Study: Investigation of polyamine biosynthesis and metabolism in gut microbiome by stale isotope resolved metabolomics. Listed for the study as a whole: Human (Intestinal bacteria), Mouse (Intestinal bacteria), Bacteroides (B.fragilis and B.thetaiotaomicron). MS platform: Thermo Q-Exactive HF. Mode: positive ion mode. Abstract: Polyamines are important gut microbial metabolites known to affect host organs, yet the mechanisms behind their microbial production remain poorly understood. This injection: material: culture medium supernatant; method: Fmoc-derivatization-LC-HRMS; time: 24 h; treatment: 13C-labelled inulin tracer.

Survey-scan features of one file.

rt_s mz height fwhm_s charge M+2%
952 130.1995 1.3e6 3 - -
954 131.1560 1.9e6 2 - -
955 100.0759 4.8e5 10 - -
957 130.1991 1.5e6 6 - -
957 130.1174 7.9e5 2 - -
957 130.1970 4.9e5 1 - -
963 80.0500 1.4e6 4 - -
963 131.1562 1.7e6 3 - -
963 130.1988 1.5e6 6 - -
965 131.1559 1.8e6 2 - -
965 80.0500 1.5e6 2 - -
966 114.0915 1.2e6 18 - -
967 130.1208 5.6e5 2 - -
968 130.1990 1.4e6 4 1 -
969 130.1508 9.1e5 5 - -
971 131.1560 2.0e6 6 - -
973 99.5125 5.1e5 6 - -
973 301.1403 5.0e5 30 - -
973 130.1194 1.5e6 3 - -
973 80.0500 1.4e6 6 - -
974 107.0493 1.7e6 14 - -
974 130.1205 1.2e6 2 - -
976 130.1986 1.5e6 4 - -
977 130.1993 1.4e6 2 1 -
977 131.1560 2.0e6 5 - -
978 130.1186 1.5e6 2 - -
979 131.1560 1.9e6 6 - -
979 130.1726 4.6e5 3 - -
979 130.1761 5.4e5 5 - -
980 107.0493 2.9e6 2 - -
980 99.5125 2.3e6 4 - -
981 100.5102 1.0e6 4 - -
983 101.0600 1.7e6 8 - -
983 100.0759 5.4e5 39 - -
984 108.5177 2.1e6 3 - -
985 101.0600 2.1e6 2 - -
986 114.0915 2.0e6 17 - -
987 118.0863 8.3e5 48 - -
987 90.5071 5.4e5 3 - -
987 113.0168 4.7e5 4 - -
987 80.0500 1.9e6 27 - -
988 101.0600 2.8e6 3 - -
988 114.0915 2.1e6 2 - -
988 87.0809 4.5e5 5 - -
989 140.9751 7.1e5 11 - -
990 79.0548 8.7e5 8 - -
990 116.9720 2.1e6 4 - -
990 114.0915 2.5e6 2 - -
991 130.1184 1.4e6 5 - -
991 78.9993 6.1e5 9 - -
991 109.0194 5.1e5 10 - -
991 100.9571 7.9e5 11 - -
991 116.9720 2.6e6 2 - -
991 90.5072 6.7e5 2 - -
992 116.9620 2.8e6 11 - -
992 98.9617 1.9e6 12 - -
992 97.0098 1.2e6 8 - -
992 118.9673 1.0e6 10 - -
992 119.9570 6.8e5 12 - -
992 114.9565 5.8e5 10 - -
992 101.0103 5.4e5 7 - -
992 109.5154 3.1e6 8 - -
992 138.9798 1.8e6 11 - -
992 165.9907 1.6e6 10 - -
992 133.9745 1.2e6 10 - -
992 184.0013 7.8e5 10 - -
992 89.0023 7.0e5 9 - -
992 98.0076 5.9e5 8 - -
992 161.9694 5.8e5 12 - -
992 143.9587 1.2e6 11 - -
992 118.0652 7.5e5 7 - -
992 167.9862 7.2e5 10 - -
992 145.9544 6.2e5 9 - -
992 135.9696 5.1e5 9 - -
992 186.9806 4.8e5 12 - -
992 120.0254 4.4e5 2 - -
993 112.0181 2.8e6 8 - -
993 100.0141 1.9e6 4 - -
993 81.0704 1.4e6 10 - -
993 184.9853 1.3e6 12 - -
993 140.9953 5.1e5 11 - -
993 253.9703 4.9e5 12 - -
993 102.5088 4.9e5 3 - -
993 116.9721 1.9e6 3 - -
993 254.9679 8.5e5 14 - -
993 97.9538 4.4e5 6 - -
993 252.9724 2.2e6 14 - -
993 141.9832 1.6e6 10 - -
993 88.0047 1.5e6 11 - -
993 156.9904 9.6e5 10 - -
993 88.5036 7.2e5 9 - -
993 157.9882 5.8e5 9 - -
993 113.0962 4.7e5 10 - -
994 247.1661 9.6e5 66 - -
994 229.9566 5.8e5 12 - -
994 101.5090 1.4e6 5 - -
994 130.1991 1.4e6 4 - -
994 90.5263 6.3e5 1 - -
994 144.9565 6.1e5 10 - -
994 270.9829 5.6e5 15 - -
994 111.5221 5.6e5 1 - -
994 94.0454 5.3e5 4 - -
995 104.0497 1.4e6 3 1 -
995 130.1182 1.1e6 2 - -
996 111.5193 1.4e6 1 - -
996 82.5376 1.4e6 3 - -
996 112.9669 1.3e6 14 - -
996 94.0454 6.7e5 2 - -
996 79.0184 5.2e5 3 - -
996 99.5314 1.5e6 3 - -
996 140.9616 5.7e5 9 - -
997 98.0139 2.4e6 10 - -
997 88.0236 5.4e5 2 - -
997 114.0915 2.9e6 6 - -
997 127.1119 6.1e5 14 - -
998 121.1013 5.3e5 3 - -
998 79.0548 1.4e6 8 - -
998 84.9602 6.1e5 10 - -
999 91.0394 1.4e6 16 - -
999 113.0962 4.6e5 6 - -
999 89.0601 2.8e6 14 - -
1000 114.0915 3.0e6 2 - -
1000 193.9733 5.1e5 12 - -
1000 81.0704 1.8e6 2 - -
1000 90.5263 1.5e6 2 - -
1000 131.1567 1.4e6 1 - -
1000 125.9861 8.0e5 12 - -
1000 88.0236 4.4e5 2 - -
1000 229.9942 4.4e5 14 - -
1001 114.0915 3.0e6 4 - -
1002 104.0497 1.8e6 5 - -
1002 79.0548 1.5e6 4 - -
1002 131.1648 9.7e5 3 - -
1002 121.0647 4.7e5 29 - -
1002 101.0964 1.4e6 18 - -
1002 211.9838 9.3e5 15 - -
1002 130.1203 8.9e5 1 - -
1002 130.1991 1.2e6 4 - -
1003 234.9997 7.1e5 12 - -
1003 253.0102 5.1e5 10 - -
1003 116.0528 1.6e6 18 - -
1003 79.0184 5.2e5 2 - -
1003 136.0213 2.1e6 32 - -
1004 79.0548 1.6e6 9 1 -
1004 91.0393 1.5e6 6 - -
1004 115.1118 9.3e5 16 - -
1004 83.0860 5.7e5 14 - -
1004 111.1169 4.9e5 1 - -
1004 81.0704 2.2e6 2 - -
1004 140.9509 1.1e6 35 - -
1005 90.5262 6.2e5 2 - -
1005 114.0914 2.9e6 3 - -
1005 80.0500 1.5e6 6 - -
1005 118.0652 1.0e6 13 1 -
1005 84.9601 4.6e5 4 - -
1006 88.1125 2.9e6 4 - -
1006 116.0527 1.5e6 1 - -
1006 130.1988 1.1e6 4 - -
1006 224.1277 1.0e6 44 - -
1006 99.5314 6.9e5 2 - -
1006 88.0761 5.7e5 61 - -
1006 112.0180 5.0e5 2 - -
1006 214.0892 1.2e6 213 - -
1006 113.0962 4.7e5 8 - -
1008 120.0237 1.8e6 7 - -
1008 90.5263 5.0e5 3 - -
1009 131.1560 1.3e6 2 - -
1009 143.0393 2.1e6 10 - -
1009 102.0916 8.1e5 31 - -
1010 99.5125 2.1e6 5 - -
1010 295.2870 9.8e5 9 1 33
1011 102.0132 1.4e6 7 - -
1011 120.0237 2.0e6 4 1 -
1011 81.0704 2.1e6 2 - -
1012 91.0394 1.6e6 3 - -
1012 114.0915 3.1e6 3 - -
1012 102.0132 1.2e6 1 - -
1012 87.0809 7.9e5 29 - -
1012 104.0497 2.9e6 3 - -
1012 116.0527 1.7e6 22 - -
1013 88.1125 2.6e6 8 - -
1013 130.1188 9.9e5 4 - -
1013 355.1284 5.1e5 2 - -
1014 139.1116 1.5e6 30 - -
1015 130.1990 9.4e5 3 1 -
1015 114.0915 2.9e6 3 - -
1015 153.1271 2.9e6 28 - -
1015 275.2577 5.4e5 105 - -
1015 143.0394 2.4e6 4 - -
1015 120.0237 2.4e6 5 - -
1015 373.3029 1.3e6 21 1 -
1016 130.1185 8.6e5 2 - -
1016 153.1272 2.9e6 3 - -
1016 143.1066 4.5e5 99 - -
1017 79.0548 2.0e6 3 - -
1017 101.0964 1.5e6 10 - -
1017 97.0651 5.9e5 80 - -
1017 130.1541 3.1e6 8 - -
1017 391.2835 1.2e6 211 - -
1017 115.1118 1.2e6 23 - -
